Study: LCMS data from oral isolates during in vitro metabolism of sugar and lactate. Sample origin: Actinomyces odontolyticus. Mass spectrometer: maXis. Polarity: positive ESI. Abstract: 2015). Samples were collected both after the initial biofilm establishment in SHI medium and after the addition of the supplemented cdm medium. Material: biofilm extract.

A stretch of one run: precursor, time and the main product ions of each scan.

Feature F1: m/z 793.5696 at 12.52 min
96.0930 14
184.0748 100
205.0869 11
246.9849 11
268.1567 14
304.2620 14
307.1606 14
311.2901 14
351.2319 12
367.1479 12
370.2892 13
382.0966 12
393.2247 12
412.3271 12
414.2813 11
415.1627 11
416.1750 27
419.3438 11
432.9875 13
440.3358 14
445.3321 13
455.2860 11
463.3301 13
475.3156 17
507.2212 11
578.2449 13
647.4786 12
650.0132 11
652.0189 13
714.4741 12
728.3827 11
744.7808 13
755.5461 11
790.4248 12
791.6063 40
793.5686 98

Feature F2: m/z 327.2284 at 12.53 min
172.1761 10
177.1656 15
227.2113 15
233.1808 13
261.1313 9
266.2535 12
267.0497 12
267.2742 12
286.3085 25
289.2537 8
303.7241 14
310.3217 9
311.1566 13
325.2891 15
327.2265 100

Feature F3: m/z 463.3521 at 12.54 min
149.1351 7
154.0503 7
168.9972 5
204.1446 6
218.0775 7
225.1342 6
226.9444 4
228.2685 4
237.0931 8
238.1269 5
270.9732 5
271.2321 5
283.2770 4
292.7778 5
310.3044 9
321.0602 5
323.1283 5
324.2096 6
327.2263 9
328.2390 8
336.1792 5
362.2337 7
375.3306 4
376.2141 5
383.2295 6
395.2183 5
405.2933 4
407.2188 4
427.3244 7
427.3655 5
429.3591 5
458.7151 6
460.3490 5
460.3984 5
461.3207 8
463.3493 100

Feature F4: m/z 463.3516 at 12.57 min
121.1047 10
137.0815 10
142.9377 10
177.1629 6
210.9711 7
243.0820 7
257.0661 8
258.9041 8
269.1939 8
270.9699 8
278.9093 6
281.2207 5
294.1960 5
338.9691 7
363.2913 11
376.9633 7
383.3385 6
393.2956 9
395.2359 7
399.1977 6
413.4755 7
419.7595 8
422.3036 10
423.2857 6
425.2862 6
442.3468 8
443.3393 6
446.1513 6
455.2986 7
460.3857 13
460.4600 6
461.3059 7
461.3414 12
461.3774 6
461.4812 6
463.3499 100

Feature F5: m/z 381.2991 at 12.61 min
107.9645 5
149.0403 6
161.1327 5
197.1284 5
204.0849 4
218.1052 6
240.1458 6
243.9510 6
296.9023 6
306.2709 7
318.1889 7
322.2095 6
337.1724 5
347.3413 5
359.2513 6
361.2647 3
362.6770 6
379.2893 7
379.3279 7
381.2953 100

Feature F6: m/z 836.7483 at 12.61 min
116.0516 4
172.1179 8
173.1201 4
179.1099 4
184.0728 6
226.9460 4
299.0426 4
306.2750 14
307.2791 9
308.2776 4
439.1412 4
441.1263 8
442.1264 6
445.1304 3
459.3005 4
461.3273 4
477.3367 4
535.1884 4
553.4600 100
554.4614 40
554.5203 5
555.4705 7
556.4713 5
556.5248 4
651.5972 4
652.6138 5
653.5997 6
654.6390 5
673.2115 4
765.5623 5
766.0139 4
776.6042 5
832.5847 5
832.6585 5
833.6579 5
834.6251 5

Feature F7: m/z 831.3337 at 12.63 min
116.0527 16
117.0576 2
140.1432 5
171.7951 2
172.1152 55
173.1187 6
174.1105 3
184.0728 14
185.0702 2
202.1025 2
227.2037 2
234.0376 2
240.2724 2
254.0438 3
285.0293 4
297.0225 2
355.1366 2
382.0681 4
384.0628 2
393.2056 9
415.1863 4
417.1957 2
433.1544 2
438.4110 2
439.1335 100
439.2481 2
439.9040 2
440.1360 27
440.4492 3
441.1306 50
442.1331 11
443.1277 5
455.1233 2
539.1091 2
828.6973 2
829.6816 2

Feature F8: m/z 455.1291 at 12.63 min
116.0526 18
135.1081 8
144.0965 7
151.1494 6
159.1181 7
172.0822 6
172.1164 20
173.1359 6
218.9984 7
226.9025 6
228.2686 7
252.0399 7
261.1892 6
279.2086 6
286.0405 7
288.0298 6
290.0972 9
295.2519 8
298.2826 6
327.2195 6
337.2712 8
380.3520 6
381.2763 6
395.2202 6
412.8243 7
415.1877 100
416.1900 30
417.1855 6
417.2639 6
437.3425 7
439.3634 7
452.3480 7
452.4328 13
453.2797 7
453.3362 7
455.1302 19

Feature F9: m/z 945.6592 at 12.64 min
108.0762 3
116.0561 2
117.0568 2
134.9994 2
172.1153 15
173.1176 6
174.1061 2
228.9547 2
243.0748 3
245.0589 2
289.0101 2
300.1432 3
321.1709 2
415.0432 3
415.1876 100
415.9038 2
416.1924 28
417.1855 19
419.1840 3
489.3279 2
549.3509 2
550.2656 2
550.6297 3
551.4193 2
551.5471 2
552.8268 2
553.5400 2
555.3096 2
616.1882 3
739.5975 2
812.8223 2
901.0013 2
920.6293 2
941.6138 5
942.6113 3
943.6538 3

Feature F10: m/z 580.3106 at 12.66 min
116.0555 5
123.0861 6
123.1236 5
149.1108 6
156.1379 6
161.9624 5
172.1135 13
173.1175 15
187.1023 6
189.1388 26
190.1429 12
190.1594 10
198.0936 5
233.1108 5
246.1411 6
251.2189 7
283.2803 10
284.2827 5
285.2567 6
287.2702 5
300.2912 6
308.2929 11
309.2970 7
326.2912 7
408.9313 6
443.8046 5
447.3527 9
448.1334 5
564.5278 11
565.5660 5
577.4506 6
577.5588 6
578.3596 6
578.3946 10
578.5697 11
580.3082 100

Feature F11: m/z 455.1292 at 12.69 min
116.0539 12
118.0470 11
135.0015 11
138.1296 14
156.1369 12
172.1137 16
180.0458 15
200.1941 14
201.0341 13
201.1724 15
204.0907 13
216.1360 14
233.1288 13
269.1153 12
285.0132 12
287.0339 14
295.0326 11
297.0666 12
319.2224 11
354.1017 11
379.2383 11
381.3340 15
395.1608 15
397.1369 15
412.2659 11
415.1870 100
416.1933 31
417.1843 13
418.7917 13
439.3537 11
452.4257 18
453.2773 13
453.3306 29
453.4386 21
453.5105 22
455.1312 24

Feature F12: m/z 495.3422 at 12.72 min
116.0526 1
135.0015 1
172.1136 4
174.1085 1
185.1066 1
199.0413 1
226.9501 2
260.2441 1
271.9041 1
283.2833 1
285.0286 2
310.3093 1
311.2967 1
352.1031 2
388.2477 1
442.3337 1
453.1731 1
453.3426 1
455.1268 9
456.1354 1
457.1241 5
492.4613 1
493.0004 2
493.3224 5
493.4528 1
495.3401 100

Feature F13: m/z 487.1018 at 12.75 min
100.1198 11
121.0979 9
131.0876 9
156.1376 100
157.0708 10
157.1398 25
173.1524 18
174.1611 10
185.1281 10
192.0009 10
215.1772 11
216.9206 13
223.1524 12
228.2370 9
246.2468 9
284.2699 11
352.8929 9
369.2544 10
423.1556 16
425.1542 14
425.2122 9
425.3387 10
443.1596 10
445.3438 9
447.1560 9
447.2736 10
447.3872 12
448.1705 14
453.2067 10
468.2858 10
484.3911 10
484.4656 30
485.1973 12
485.3797 34
485.4753 14
487.0993 23

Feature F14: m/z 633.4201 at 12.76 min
158.9621 9
172.1079 7
173.1145 6
224.1256 7
226.9515 14
272.2124 7
273.1786 5
350.1950 5
350.3068 6
355.1433 6
358.3007 7
362.8620 6
411.2277 6
428.8429 6
430.9143 7
443.1541 5
467.3474 5
470.3769 6
499.2733 5
563.5270 6
564.5242 6
573.4060 5
589.7138 6
592.2102 7
598.3964 6
614.6437 7
616.7523 6
617.4939 6
618.6319 6
630.4787 6
630.5291 10
630.5988 6
631.3514 7
631.4398 8
631.5277 7
633.4165 100

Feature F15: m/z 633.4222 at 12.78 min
150.1231 17
158.9595 12
173.0777 16
212.1110 12
226.9514 21
266.1748 10
270.9790 11
284.1243 16
299.2517 12
304.9731 11
317.2232 12
324.1728 12
332.2344 14
345.1961 11
351.1637 13
357.0734 11
371.4033 15
371.9443 10
391.1701 12
411.8855 12
443.1789 10
457.1338 15
458.3899 12
493.3275 13
498.8923 14
499.9001 13
599.2920 11
601.4473 11
603.9244 13
608.7170 17
619.3642 12
630.7832 19
631.4251 10
631.4851 14
631.5428 14
633.4187 100

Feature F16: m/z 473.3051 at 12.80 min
107.0466 7
116.0552 7
129.0697 9
135.0004 8
143.0849 10
149.0579 8
150.1255 9
159.1125 7
163.1111 18
167.0670 8
170.1162 10
172.1134 31
173.1166 8
174.1078 8
200.9493 12
205.1234 7
208.0735 7
270.1017 7
279.1346 8
299.1553 9
308.2339 7
310.3082 7
342.3254 8
391.7292 11
395.1833 8
400.0804 7
435.3208 7
453.3503 7
470.3389 8
470.3908 8
470.4671 10
471.1038 58
471.2314 7
471.3316 27
471.4592 8
473.3008 100

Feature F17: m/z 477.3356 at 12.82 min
107.0490 10
118.0490 5
142.1556 10
149.0646 12
163.1053 8
166.9822 4
167.0748 5
167.9892 6
173.1144 5
174.1319 5
202.9799 4
212.1082 6
228.2709 5
281.1566 7
285.0274 4
311.3138 6
330.9045 5
380.7740 8
410.3118 5
415.1798 6
419.3427 5
434.3207 5
437.2954 8
439.1339 7
439.3621 6
453.1682 4
454.8263 4
474.0612 5
474.0952 5
474.2804 5
474.3133 9
474.4041 4
475.1002 7
475.3208 45
475.4093 10
477.3335 100

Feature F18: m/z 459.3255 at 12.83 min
150.1282 10
151.0780 10
159.1176 8
183.0919 5
226.9498 6
285.0341 4
285.2257 7
289.1074 8
314.7610 9
375.3797 5
393.3144 9
418.0802 12
419.2734 8
420.3295 7
421.2881 9
439.3621 4
445.4275 4
456.3257 6
456.4636 9
457.1806 7
457.2407 8
457.3001 7
457.3544 6
457.4573 5
459.3233 100

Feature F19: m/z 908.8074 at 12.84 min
104.1056 3
172.1383 4
226.9519 6
244.9805 3
350.1168 3
375.3375 4
378.3340 100
379.3372 37
381.8546 3
418.9965 4
455.2765 4
462.1731 3
495.3322 3
508.3636 3
547.0757 3
553.4568 92
554.3447 3
554.4648 32
555.0270 3
555.1911 3
555.4650 5
558.5443 5
559.5277 3
606.7991 4
633.5157 4
634.8889 3
641.0668 4
650.8694 3
726.5686 3
739.5579 3
769.6575 5
845.7554 3
883.8650 3
884.8237 3
904.5132 5
905.5845 3

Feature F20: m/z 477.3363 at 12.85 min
107.0489 25
108.0524 7
132.9834 7
135.0020 18
149.0574 17
150.1207 7
151.0365 9
163.1063 7
173.1224 7
198.9737 9
223.1167 8
227.1449 9
270.9783 6
277.9557 9
279.1880 8
334.3201 6
378.3398 8
388.2787 8
398.1564 7
400.2042 6
415.3707 8
434.3168 7
437.3082 6
437.4289 7
439.1345 11
440.1428 8
457.2447 6
474.0926 7
474.2905 8
474.4074 10
474.8008 9
474.9024 7
475.1128 8
475.3235 59
475.4168 12
477.3301 100

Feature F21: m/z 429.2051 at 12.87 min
116.0467 9
116.0617 8
137.1325 5
140.1459 9
147.1160 8
158.9671 7
160.9555 6
172.1151 12
173.1186 7
182.1775 7
207.1350 6
217.1170 7
224.1076 6
226.9503 33
257.0805 7
263.1607 6
275.0501 6
282.2791 6
298.1864 8
299.2657 6
301.1104 9
356.3331 7
359.2128 6
384.1525 6
385.2689 7
387.2676 8
389.2401 7
389.2872 6
390.2852 8
407.3102 8
426.4125 6
426.4763 6
427.1876 6
427.2370 8
427.3082 16
429.2009 100

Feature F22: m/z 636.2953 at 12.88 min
161.1349 7
172.1078 7
184.8871 8
186.9032 8
194.0081 7
223.2028 7
226.9477 15
282.2794 8
283.1357 7
294.8682 7
322.2159 9
348.9633 8
362.9226 7
364.8968 12
409.2766 7
430.9078 7
445.1840 9
471.3354 7
499.9092 7
501.3475 8
523.3337 7
525.8680 7
539.2186 8
565.9625 7
569.4904 7
595.5079 11
599.3800 9
616.2777 8
617.4937 9
633.4236 17
633.5140 11
633.5885 7
634.4543 11
634.5099 15
634.6187 13
636.2892 100

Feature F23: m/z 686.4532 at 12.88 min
119.0871 2
129.9802 2
133.0866 3
150.1271 4
175.1324 3
184.0733 4
195.0045 2
199.1197 3
200.9577 3
215.1420 3
263.1348 2
283.2562 2
317.1878 3
323.2920 3
327.2242 2
331.2522 3
357.2089 3
371.3037 2
378.3446 2
389.2635 3
391.2726 2
403.2915 2
409.1678 2
445.2889 2
459.3449 2
542.4814 2
619.3842 2
633.4253 3
643.5481 3
655.4264 3
658.1959 2
669.1419 3
683.4336 3
686.4492 100

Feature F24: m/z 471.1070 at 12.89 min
107.0522 5
116.0541 14
118.0426 4
126.9329 4
128.1450 4
135.0028 8
158.1776 5
172.1156 31
173.1171 5
175.1524 5
200.9519 12
201.1976 4
203.1785 4
264.1527 7
284.0237 4
286.0413 6
288.0358 5
289.0330 3
299.2071 4
312.2943 7
315.3403 4
379.3347 4
395.1691 4
429.2078 4
430.1873 5
432.3033 4
433.2638 3
451.2977 4
454.3383 5
465.9456 4
468.3596 13
468.4601 14
469.3450 5
469.4571 16
471.1020 100

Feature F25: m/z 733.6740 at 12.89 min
107.0831 8
127.0025 7
151.1443 8
158.9617 9
184.0734 100
185.0750 14
205.9851 7
243.9442 13
289.0026 7
308.2870 7
310.3050 7
360.2130 8
375.1745 7
378.2978 89
378.3318 93
379.2951 26
379.3358 27
379.4107 7
380.3333 7
382.3135 7
432.7710 9
447.8880 8
448.3135 7
542.9173 7
589.5551 16
590.5539 16
591.5690 14
690.9071 8
699.4795 7
705.6213 8
712.1069 7
725.5797 8
730.4637 15
730.5795 12
731.4741 8
731.6082 24

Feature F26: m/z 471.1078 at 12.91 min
107.0481 9
116.0527 85
117.0608 9
121.0979 9
135.0037 10
157.1695 7
164.9261 8
171.1406 10
172.1156 63
173.1163 13
174.1117 17
184.0249 7
202.9885 9
210.0698 10
226.9559 8
235.0438 10
236.1741 10
265.9623 9
266.0029 9
268.0266 7
270.9792 9
299.2450 10
316.2069 8
331.1581 8
395.1762 8
403.1717 7
431.1636 36
431.2820 8
433.1617 13
434.2794 9
468.4546 34
468.7897 8
469.3708 7
469.4567 14
471.1042 100

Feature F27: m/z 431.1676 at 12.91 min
101.0219 3
116.0530 9
142.0252 2
145.9680 2
150.1232 2
158.9596 4
172.0165 2
172.1143 28
173.1168 2
174.1082 3
210.1852 2
217.1317 2
219.1009 2
226.9556 8
227.0769 83
228.0782 6
229.0747 8
245.0881 11
246.1012 2
247.0737 3
264.1431 2
283.1089 2
290.1846 2
296.9429 2
317.1312 3
334.1199 2
340.2924 2
385.1595 2
428.2372 2
428.3072 2
428.4332 3
429.2019 5
429.2633 2
429.3142 3
429.4427 2
431.1654 100

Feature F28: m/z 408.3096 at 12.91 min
116.0527 20
128.1430 3
172.1153 100
173.1185 9
174.1137 3
184.0768 1
204.0878 31
205.0892 4
206.0817 2
264.2595 1
408.3074 16

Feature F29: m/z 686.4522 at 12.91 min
184.0721 7
216.9264 5
237.2213 4
243.1523 5
260.9507 4
279.8734 3
288.9993 4
311.2893 3
336.9342 4
356.1566 5
361.1202 3
372.0175 4
411.1066 4
480.8016 5
489.9917 3
502.7210 4
547.5179 4
552.8489 4
554.2396 3
615.5864 4
617.5086 3
639.5208 3
651.4229 4
658.1501 3
662.7276 4
672.7764 3
683.3534 4
683.4158 4
683.9807 5
684.2381 4
684.4595 4
684.9463 4
686.4493 100

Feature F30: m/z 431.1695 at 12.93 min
116.0539 13
117.0560 1
135.0098 1
139.1386 1
146.9812 1
158.9664 2
167.9953 2
172.1179 23
173.1168 7
174.1115 2
186.1361 2
204.0877 4
218.1059 1
226.9572 4
227.0792 96
228.0816 11
229.0760 12
230.0797 2
245.0903 9
246.0969 2
247.0858 2
259.0538 1
294.9331 2
300.2511 1
316.1176 3
342.3037 2
382.1661 1
390.2990 2
414.3457 2
424.7977 1
428.3573 1
428.5180 1
429.2019 1
429.3103 2
429.3387 1
431.1695 100
